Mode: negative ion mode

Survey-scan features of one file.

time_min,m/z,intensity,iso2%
8.87,135.902,8.1e0,-
8.88,187.986,7.1e0,-
8.89,187.860,6.1e0,-
8.89,147.892,4.8e0,-
8.90,174.878,1.6e1,-
8.90,183.020,1.0e1,-
8.90,144.929,2.5e1,-
8.91,199.853,1.0e1,-
8.91,128.934,9.4e0,-
8.92,125.929,2.0e1,-
8.92,101.931,6.3e0,-
8.93,102.949,2.7e1,-
8.93,217.865,1.1e1,-
8.94,117.933,2.1e1,-
8.94,190.932,1.2e1,-
8.95,114.940,2.0e1,-
8.95,187.983,1.2e1,-
8.96,647.027,2.9e1,-
8.96,262.863,1.6e1,-
8.96,628.025,9.1e0,-
8.96,216.860,5.1e0,-
8.96,529.100,4.1e0,-
8.96,741.376,4.1e0,-
8.97,125.932,2.1e1,-
8.97,557.016,1.0e1,-
8.97,127.941,9.1e0,-
8.98,511.098,3.4e1,-
8.98,647.328,2.3e1,-
8.98,676.023,1.8e1,-
8.98,746.954,4.1e0,-
9.01,162.983,1.5e1,-
9.01,112.985,7.1e0,-
9.02,118.930,1.7e1,-
9.02,126.936,6.1e0,-
9.04,146.939,2.3e1,-
9.04,118.996,1.1e1,-
9.04,679.022,6.7e0,-
9.05,206.980,2.7e1,-
9.05,178.985,1.5e1,-
9.06,183.015,1.3e1,-
9.06,502.085,1.2e1,-
9.06,520.074,9.1e0,-
9.06,176.870,5.1e0,-
9.07,154.942,9.1e0,-
9.07,378.785,6.1e0,-
9.08,173.933,1.2e1,-
9.09,218.877,1.4e1,-
9.10,198.871,6.1e0,-
9.10,180.978,5.0e0,-
9.11,221.158,3.8e1,-
9.12,520.056,1.0e1,-
9.12,144.927,3.7e1,-
9.12,647.024,1.9e1,-
9.14,293.180,3.4e1,-
9.14,173.874,1.9e1,-
9.15,134.899,1.2e1,-
9.15,792.965,6.1e0,-
9.16,200.866,9.0e0,-
9.16,128.933,7.1e0,-
9.17,137.014,3.4e1,-
9.18,125.930,2.4e1,-
9.18,531.094,4.2e1,-
9.18,145.936,2.4e1,-
9.18,162.986,2.0e1,-
9.18,113.930,7.1e0,-
9.19,218.872,1.2e1,-
9.19,190.932,1.2e1,-
9.20,206.976,2.8e1,-
9.20,511.092,1.9e1,-
9.20,103.923,1.7e1,-
9.20,647.321,1.0e1,-
9.21,293.181,2.5e1,-
9.21,110.953,4.1e0,-
9.23,129.934,6.9e0,-
9.23,429.806,4.1e0,-
9.23,112.992,8.1e0,-
9.24,647.022,2.2e1,-
9.24,199.861,1.3e1,-
9.24,526.088,5.1e0,-
9.25,352.854,9.8e0,-
9.26,154.939,9.1e0,-
9.27,114.936,2.0e1,-
9.28,127.937,1.2e1,-
9.28,126.933,6.8e0,-
9.28,512.085,6.1e0,-
9.29,648.007,1.0e1,-
9.29,557.023,7.1e0,-
9.30,218.869,1.5e1,-
9.32,368.976,1.4e1,-
9.32,128.935,9.1e0,-
9.32,125.876,6.1e0,-
9.33,118.931,9.0e0,-
9.34,531.099,4.7e1,-
9.34,556.018,1.8e1,-
9.34,438.102,1.2e1,-
9.34,199.850,7.5e0,-
9.35,114.940,1.7e1,-
9.36,293.182,2.3e1,-
9.36,511.103,1.3e1,-
9.36,118.992,1.1e1,-
